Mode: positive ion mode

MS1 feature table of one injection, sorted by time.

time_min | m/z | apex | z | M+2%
5.39 | 185.119 | 2.4e1 | - | -
5.39 | 815.198 | 1.3e1 | - | -
5.40 | 835.275 | 3.5e1 | - | -
5.40 | 171.998 | 1.9e1 | - | -
5.41 | 139.989 | 1.4e1 | - | -
5.42 | 520.235 | 1.3e1 | - | -
5.44 | 114.969 | 1.1e1 | - | -
5.45 | 143.959 | 1.1e1 | - | -
5.46 | 659.202 | 4.3e1 | - | -
5.46 | 491.118 | 1.8e1 | - | -
5.47 | 641.191 | 1.2e1 | - | -
5.49 | 744.215 | 4.8e1 | - | -
5.50 | 845.232 | 1.3e1 | - | -
5.51 | 829.208 | 1.4e1 | - | -
5.51 | 963.277 | 1.8e1 | - | -
5.52 | 495.150 | 2.9e1 | - | -
5.52 | 771.214 | 2.4e1 | - | -
5.52 | 100.508 | 1.2e1 | - | -
5.53 | 754.261 | 3.9e1 | - | -
5.53 | 145.932 | 1.3e1 | - | -
5.54 | 671.196 | 2.4e1 | 1 | -
5.54 | 692.206 | 1.3e1 | - | -
5.55 | 141.963 | 4.5e1 | - | -
5.56 | 801.219 | 4.7e1 | - | -
5.56 | 111.520 | 1.0e1 | - | -
5.56 | 511.175 | 9.0e0 | - | -
5.57 | 186.960 | 3.6e1 | - | -
5.57 | 715.183 | 1.6e1 | - | -
5.59 | 154.990 | 1.7e1 | - | -
5.59 | 171.993 | 1.3e1 | - | -
5.60 | 169.981 | 1.9e1 | - | -
5.62 | 114.972 | 1.3e1 | - | -
5.62 | 141.960 | 3.7e1 | - | -
5.62 | 741.229 | 1.8e1 | - | -
5.63 | 468.240 | 2.6e1 | - | -
5.65 | 154.995 | 1.6e1 | - | -
5.67 | 771.243 | 3.4e1 | - | -
5.67 | 804.260 | 1.6e1 | - | -
5.67 | 743.261 | 9.1e0 | - | -
5.69 | 139.994 | 1.1e1 | - | -
5.70 | 186.959 | 4.9e1 | - | -
5.70 | 405.125 | 1.6e1 | - | -
5.70 | 660.163 | 1.1e1 | - | -
5.70 | 568.166 | 1.0e1 | - | -
5.71 | 741.219 | 1.8e1 | - | -
5.73 | 100.510 | 1.0e1 | - | -
5.73 | 110.017 | 1.8e1 | - | -
5.74 | 141.959 | 4.1e1 | - | -
5.77 | 213.148 | 3.6e1 | - | -
5.77 | 330.076 | 2.7e1 | - | -
5.77 | 143.964 | 1.2e1 | - | -
5.77 | 114.972 | 1.1e1 | - | -
5.77 | 117.936 | 9.1e0 | - | -
5.78 | 331.082 | 4.6e1 | 1 | -
5.79 | 111.985 | 2.3e1 | - | -
5.79 | 271.198 | 1.2e1 | - | -
5.79 | 241.885 | 1.0e1 | - | -
5.80 | 115.966 | 1.8e1 | - | -
5.81 | 139.987 | 1.1e1 | - | -
5.82 | 1300.855 | 1.0e1 | - | -
5.83 | 468.233 | 2.0e1 | - | -
5.84 | 219.105 | 2.6e1 | - | -
5.84 | 117.963 | 1.0e1 | - | -
5.85 | 141.963 | 3.6e1 | - | -
5.87 | 141.959 | 3.5e1 | - | -
5.89 | 154.992 | 1.7e1 | - | -
5.89 | 232.975 | 1.0e1 | - | -
5.90 | 237.958 | 3.9e1 | - | -
5.90 | 832.237 | 1.7e1 | - | -
5.90 | 171.992 | 1.2e1 | - | -
5.91 | 139.038 | 2.8e1 | - | -
5.93 | 689.217 | 1.9e1 | - | -
5.94 | 112.957 | 1.3e1 | - | -
5.95 | 156.966 | 1.5e1 | - | -
5.95 | 1281.006 | 8.8e0 | - | -
5.96 | 154.993 | 1.8e1 | - | -
5.96 | 159.968 | 1.2e1 | - | -
5.97 | 687.198 | 1.4e1 | - | -
5.99 | 741.199 | 2.0e1 | - | -
6.00 | 115.968 | 1.9e1 | - | -
6.01 | 211.142 | 9.1e0 | - | -
6.02 | 145.933 | 1.3e1 | - | -
6.02 | 184.988 | 9.1e0 | - | -
6.04 | 169.979 | 1.8e1 | - | -
6.04 | 653.171 | 1.1e1 | - | -
6.05 | 469.117 | 2.9e1 | - | -
6.05 | 159.970 | 1.0e1 | - | -
6.06 | 775.212 | 3.3e1 | 1 | -
6.06 | 353.089 | 1.5e1 | - | -
6.07 | 660.212 | 1.7e1 | - | -
6.08 | 659.200 | 4.5e1 | - | -
6.08 | 141.961 | 4.5e1 | - | -
6.08 | 100.508 | 1.7e1 | - | -
6.10 | 890.589 | 9.1e0 | - | -
6.11 | 671.199 | 3.0e1 | - | -
6.12 | 145.934 | 1.7e1 | - | -
6.12 | 154.991 | 1.4e1 | - | -
6.12 | 159.968 | 1.2e1 | - | -
6.13 | 186.960 | 4.9e1 | - | -
6.13 | 111.521 | 9.1e0 | - | -
6.14 | 112.959 | 1.3e1 | - | -
6.17 | 110.019 | 2.0e1 | - | -
6.19 | 126.961 | 1.1e1 | - | -
6.20 | 115.964 | 2.2e1 | - | -
6.21 | 115.968 | 1.9e1 | - | -
6.21 | 127.969 | 8.8e0 | - | -
6.22 | 112.016 | 3.5e1 | - | -
6.22 | 156.964 | 9.1e0 | - | -
6.23 | 557.177 | 4.6e1 | - | -
6.24 | 342.312 | 4.7e1 | - | -
6.24 | 117.937 | 1.4e1 | - | -
6.24 | 303.889 | 1.1e1 | - | -
6.24 | 143.958 | 1.0e1 | - | -
6.27 | 111.985 | 2.5e1 | - | -
6.28 | 331.083 | 2.0e1 | - | -
6.28 | 509.143 | 1.8e1 | - | -
6.28 | 154.987 | 1.5e1 | - | -
6.30 | 114.970 | 1.1e1 | - | -
6.31 | 179.146 | 3.1e1 | - | -
6.31 | 159.964 | 1.7e1 | - | -
6.31 | 139.988 | 1.4e1 | - | -
6.31 | 197.153 | 1.1e1 | - | -
6.32 | 431.136 | 2.8e1 | - | -
6.33 | 613.161 | 1.3e1 | - | -
6.33 | 302.260 | 9.1e0 | - | -
6.34 | 847.256 | 1.0e1 | - | -
6.35 | 158.002 | 1.0e1 | - | -
6.35 | 236.941 | 9.1e0 | - | -
6.37 | 447.228 | 2.7e1 | - | -
6.37 | 478.148 | 2.1e1 | - | -
6.38 | 115.964 | 1.6e1 | - | -
6.40 | 556.160 | 2.0e1 | - | -
6.40 | 832.150 | 1.4e1 | - | -
6.40 | 114.973 | 1.0e1 | - | -
6.40 | 117.963 | 9.1e0 | - | -
6.41 | 547.290 | 3.0e1 | - | -
6.41 | 303.890 | 9.1e0 | - | -
6.42 | 281.232 | 1.2e1 | - | -
6.43 | 156.966 | 1.5e1 | - | -
6.44 | 169.981 | 1.8e1 | - | -
6.44 | 171.999 | 1.7e1 | - | -
6.44 | 145.937 | 1.3e1 | - | -
6.45 | 236.943 | 1.1e1 | - | -
6.47 | 419.096 | 4.9e1 | - | -
6.48 | 729.199 | 3.0e1 | - | -
6.48 | 405.122 | 1.9e1 | - | -
6.48 | 159.966 | 1.6e1 | - | -
6.48 | 182.976 | 1.3e1 | - | -
6.49 | 145.932 | 1.5e1 | - | -
6.49 | 241.892 | 1.1e1 | - | -
6.49 | 158.007 | 9.1e0 | - | -
6.50 | 111.983 | 3.4e1 | - | -
6.50 | 154.989 | 2.0e1 | - | -
6.50 | 111.517 | 9.1e0 | - | -
6.54 | 139.989 | 1.7e1 | - | -
6.55 | 258.890 | 1.0e1 | - | -
6.55 | 117.940 | 9.6e0 | - | -
6.56 | 184.989 | 1.2e1 | - | -
6.57 | 159.969 | 1.7e1 | - | -
6.58 | 117.961 | 1.2e1 | - | -
6.60 | 171.994 | 1.6e1 | - | -
6.60 | 100.510 | 1.5e1 | - | -
6.62 | 549.314 | 3.2e1 | - | -
6.62 | 115.967 | 2.1e1 | - | -
6.63 | 315.237 | 1.4e1 | - | -
6.63 | 143.958 | 1.3e1 | - | -
6.66 | 111.982 | 2.1e1 | - | -
6.69 | 154.995 | 1.6e1 | - | -
6.69 | 171.994 | 1.5e1 | - | -
6.69 | 111.520 | 1.3e1 | - | -
6.71 | 113.016 | 8.5e0 | - | -
6.72 | 114.973 | 2.0e1 | - | -
6.72 | 236.943 | 1.2e1 | - | -
6.75 | 182.985 | 1.8e1 | - | -
6.76 | 557.170 | 1.1e1 | - | -
6.77 | 112.016 | 3.2e1 | - | -
6.77 | 241.888 | 1.5e1 | - | -
6.78 | 100.509 | 1.4e1 | - | -
6.80 | 154.994 | 1.6e1 | - | -
6.81 | 111.982 | 3.1e1 | - | -
6.82 | 112.959 | 1.4e1 | - | -
6.84 | 241.893 | 1.5e1 | - | -
6.89 | 145.934 | 1.3e1 | - | -
6.89 | 126.966 | 9.8e0 | - | -
6.90 | 100.507 | 1.3e1 | - | -
6.92 | 111.988 | 2.5e1 | - | -
6.93 | 159.968 | 1.5e1 | - | -
6.93 | 143.960 | 1.1e1 | - | -
6.93 | 117.939 | 9.7e0 | - | -
6.94 | 415.156 | 1.0e1 | - | -
6.95 | 141.960 | 4.4e1 | - | -
6.96 | 285.174 | 1.0e1 | - | -
6.97 | 154.990 | 2.1e1 | - | -
6.99 | 111.983 | 2.6e1 | - | -
7.00 | 599.309 | 3.0e1 | - | -
7.00 | 145.937 | 1.2e1 | - | -
7.02 | 141.961 | 4.6e1 | - | -
7.02 | 557.167 | 3.0e1 | - | -
7.02 | 115.966 | 2.1e1 | - | -
7.02 | 631.161 | 1.2e1 | - | -
7.04 | 169.980 | 2.1e1 | - | -
7.06 | 430.004 | 2.4e1 | - | -
7.06 | 100.508 | 1.5e1 | - | -
7.08 | 330.081 | 2.4e1 | - | -
7.08 | 139.988 | 2.1e1 | - | -
7.09 | 428.026 | 9.1e0 | - | -
7.10 | 549.138 | 2.5e1 | - | -
7.10 | 154.995 | 1.6e1 | - | -
7.11 | 145.932 | 1.4e1 | - | -
7.15 | 307.091 | 4.1e1 | 1 | -
7.15 | 353.227 | 2.6e1 | - | -
7.16 | 715.376 | 4.3e1 | - | -
7.16 | 267.067 | 3.3e1 | - | -
7.16 | 346.259 | 1.9e1 | - | -
7.16 | 135.121 | 1.4e1 | - | -
7.16 | 133.100 | 1.3e1 | - | -
7.16 | 1095.532 | 1.0e1 | - | -
7.17 | 360.280 | 3.7e1 | 1 | -
7.17 | 159.120 | 3.7e1 | - | -
7.17 | 177.128 | 3.0e1 | - | -
7.17 | 213.152 | 2.9e1 | - | -
7.17 | 732.352 | 2.5e1 | - | -
7.17 | 311.228 | 2.4e1 | - | -
7.17 | 603.426 | 2.1e1 | - | -
7.17 | 167.146 | 1.6e1 | - | -
7.17 | 1092.525 | 1.5e1 | - | -
7.17 | 159.963 | 1.4e1 | - | -
7.17 | 268.074 | 9.1e0 | - | -
7.18 | 387.153 | 2.7e1 | - | -
7.18 | 680.439 | 2.6e1 | - | -
7.18 | 111.519 | 1.3e1 | - | -
7.19 | 139.996 | 1.3e1 | - | -
7.20 | 557.169 | 3.1e1 | - | -
7.20 | 497.147 | 4.3e1 | - | -
7.20 | 154.990 | 2.1e1 | - | -
7.20 | 114.973 | 1.0e1 | - | -
7.21 | 498.151 | 2.4e1 | - | -
7.22 | 117.960 | 1.0e1 | - | -
7.23 | 297.219 | 1.9e1 | - | -
7.25 | 143.958 | 1.0e1 | - | -
7.26 | 171.996 | 1.8e1 | - | -
7.26 | 159.966 | 1.2e1 | - | -
7.26 | 131.973 | 9.5e0 | - | -
7.27 | 139.990 | 1.6e1 | - | -
7.29 | 182.984 | 1.5e1 | - | -
7.31 | 169.980 | 2.0e1 | - | -
7.31 | 141.964 | 4.2e1 | - | -
7.31 | 145.931 | 1.0e1 | - | -
7.33 | 111.517 | 9.2e0 | - | -
7.35 | 111.987 | 2.4e1 | - | -
7.36 | 186.956 | 4.5e1 | - | -
7.36 | 111.983 | 2.0e1 | - | -
7.36 | 111.522 | 1.0e1 | - | -
7.37 | 241.892 | 1.5e1 | - | -
7.38 | 156.969 | 1.5e1 | - | -
7.38 | 100.512 | 1.1e1 | - | -
7.42 | 115.964 | 1.5e1 | - | -
7.44 | 111.982 | 2.1e1 | - | -
7.44 | 169.981 | 1.6e1 | - | -
7.45 | 112.519 | 1.1e1 | - | -
7.46 | 199.987 | 1.0e1 | - | -
7.47 | 111.987 | 2.6e1 | - | -
7.47 | 184.991 | 9.1e0 | - | -
7.48 | 159.969 | 1.0e1 | - | -
7.48 | 145.938 | 1.9e1 | - | -
7.49 | 100.509 | 1.8e1 | - | -
7.50 | 241.885 | 1.7e1 | - | -
7.51 | 154.992 | 1.8e1 | - | -
7.52 | 251.131 | 1.6e1 | - | -
7.52 | 285.061 | 1.1e1 | - | -
7.53 | 323.087 | 4.5e1 | - | -
7.53 | 165.127 | 4.0e1 | 1 | -
7.53 | 115.965 | 2.4e1 | - | -
7.53 | 283.068 | 1.7e1 | - | -
7.53 | 165.131 | 4.5e1 | 1 | -
7.54 | 139.990 | 1.8e1 | - | -
7.56 | 159.965 | 1.2e1 | - | -
7.58 | 557.168 | 9.1e0 | - | -
7.59 | 369.194 | 2.2e1 | - | -
7.59 | 159.119 | 4.5e1 | - | -
7.59 | 389.162 | 3.0e1 | - | -
7.59 | 736.387 | 1.7e1 | - | -
7.59 | 259.203 | 1.7e1 | - | -
7.59 | 325.094 | 9.1e0 | - | -
7.60 | 489.362 | 3.6e1 | - | -
7.60 | 507.370 | 3.5e1 | - | -
7.60 | 267.068 | 3.3e1 | - | -
7.60 | 367.158 | 2.3e1 | - | -
7.60 | 167.145 | 2.0e1 | - | -
7.60 | 1098.573 | 1.9e1 | - | -
7.60 | 195.587 | 1.1e1 | - | -
7.60 | 251.072 | 1.1e1 | - | -
7.60 | 613.311 | 9.3e0 | - | -
7.61 | 213.147 | 4.9e1 | - | -
7.61 | 177.130 | 4.3e1 | - | -
7.61 | 376.306 | 3.5e1 | - | -
7.61 | 389.168 | 2.1e1 | - | -
7.61 | 612.282 | 1.3e1 | - | -
7.61 | 147.119 | 1.3e1 | - | -
7.61 | 117.958 | 9.1e0 | - | -
7.63 | 165.128 | 2.1e1 | - | -
7.64 | 139.990 | 1.4e1 | - | -
7.65 | 156.970 | 1.2e1 | - | -
7.67 | 598.325 | 1.7e1 | - | -
7.68 | 268.077 | 2.6e1 | - | -
7.68 | 309.111 | 1.8e1 | - | -
7.68 | 112.962 | 1.3e1 | - | -
7.69 | 480.237 | 2.4e1 | - | -
7.70 | 487.241 | 3.9e1 | - | -
7.70 | 749.298 | 3.3e1 | - | -
7.70 | 121.101 | 2.4e1 | - | -
7.70 | 752.329 | 2.0e1 | - | -
7.70 | 273.083 | 4.6e1 | - | -
7.70 | 484.236 | 4.5e1 | - | -
7.70 | 137.134 | 4.4e1 | - | -
7.70 | 119.087 | 4.2e1 | - | -
7.70 | 135.119 | 3.7e1 | - | -
7.70 | 133.101 | 3.3e1 | - | -
7.70 | 270.093 | 3.0e1 | - | -
7.70 | 750.302 | 2.8e1 | - | -
7.70 | 277.096 | 1.3e1 | - | -
7.70 | 181.155 | 1.0e1 | - | -
7.70 | 115.076 | 1.0e1 | - | -
7.71 | 162.139 | 5.0e1 | - | -
7.71 | 133.105 | 2.7e1 | - | -
7.71 | 105.069 | 1.5e1 | - | -
7.73 | 140.997 | 1.1e1 | - | -
7.73 | 156.966 | 9.1e0 | - | -
7.74 | 141.959 | 4.2e1 | - | -
7.75 | 115.966 | 1.7e1 | - | -
7.75 | 171.993 | 1.3e1 | - | -
7.75 | 158.003 | 9.6e0 | - | -
7.77 | 169.981 | 2.0e1 | - | -
7.77 | 139.991 | 1.8e1 | - | -
7.80 | 186.961 | 4.2e1 | - | -
7.80 | 159.966 | 1.3e1 | - | -
7.80 | 112.959 | 1.1e1 | - | -
7.82 | 303.882 | 1.0e1 | - | -
7.85 | 143.958 | 1.4e1 | - | -
7.88 | 186.956 | 3.9e1 | - | -
7.88 | 115.967 | 2.1e1 | - | -
7.88 | 139.986 | 1.8e1 | - | -
7.92 | 171.997 | 1.8e1 | - | -
7.92 | 682.266 | 1.5e1 | - | -
7.92 | 640.251 | 1.3e1 | - | -
7.93 | 257.230 | 3.8e1 | - | -
7.93 | 505.281 | 2.0e1 | - | -
7.94 | 680.276 | 2.1e1 | - | -
7.94 | 249.061 | 1.0e1 | - | -
7.95 | 301.252 | 4.8e1 | - | -
7.95 | 531.305 | 4.5e1 | - | -
7.95 | 169.981 | 2.0e1 | - | -
7.96 | 487.274 | 1.3e1 | - | -
7.97 | 547.302 | 2.0e1 | - | -
7.97 | 532.300 | 1.6e1 | - | -
7.97 | 565.318 | 1.3e1 | - | -
7.97 | 126.960 | 1.1e1 | - | -
7.98 | 112.959 | 1.5e1 | - | -
7.98 | 258.895 | 1.3e1 | - | -
8.00 | 139.991 | 1.9e1 | - | -
8.01 | 145.939 | 1.2e1 | - | -
8.02 | 165.987 | 9.1e0 | - | -
8.03 | 143.960 | 1.5e1 | - | -
8.03 | 159.964 | 1.3e1 | - | -
8.03 | 111.988 | 2.4e1 | - | -
8.05 | 158.005 | 1.0e1 | - | -
8.06 | 154.991 | 2.5e1 | - | -
8.07 | 159.970 | 1.9e1 | - | -
8.07 | 303.890 | 1.1e1 | - | -
8.07 | 140.998 | 1.1e1 | - | -
8.08 | 184.984 | 1.7e1 | - | -
8.08 | 114.977 | 9.1e0 | - | -
8.09 | 112.016 | 4.1e1 | - | -
8.09 | 141.958 | 3.4e1 | - | -
8.11 | 141.962 | 4.9e1 | - | -
8.11 | 236.942 | 9.1e0 | - | -
8.13 | 149.026 | 1.2e1 | - | -
8.13 | 114.971 | 1.0e1 | - | -
8.14 | 241.886 | 1.9e1 | - | -
8.14 | 117.937 | 9.1e0 | - | -
8.19 | 115.964 | 2.1e1 | - | -
8.19 | 100.508 | 1.8e1 | - | -
8.19 | 159.968 | 1.3e1 | - | -
8.19 | 139.991 | 1.9e1 | - | -
8.19 | 140.997 | 1.1e1 | - | -
8.21 | 112.517 | 1.1e1 | - | -
8.24 | 141.959 | 3.3e1 | - | -
8.24 | 111.520 | 1.4e1 | - | -
8.25 | 171.999 | 1.3e1 | - | -
8.27 | 182.992 | 1.3e1 | - | -
8.27 | 139.024 | 1.0e1 | - | -
8.29 | 110.022 | 2.2e1 | - | -
8.30 | 112.019 | 3.6e1 | - | -
8.30 | 139.991 | 2.1e1 | - | -
8.30 | 169.978 | 2.0e1 | - | -
8.30 | 182.985 | 1.5e1 | - | -
8.32 | 114.974 | 1.1e1 | - | -
8.35 | 154.992 | 2.4e1 | - | -
8.37 | 171.992 | 1.4e1 | - | -
8.37 | 112.960 | 1.4e1 | - | -
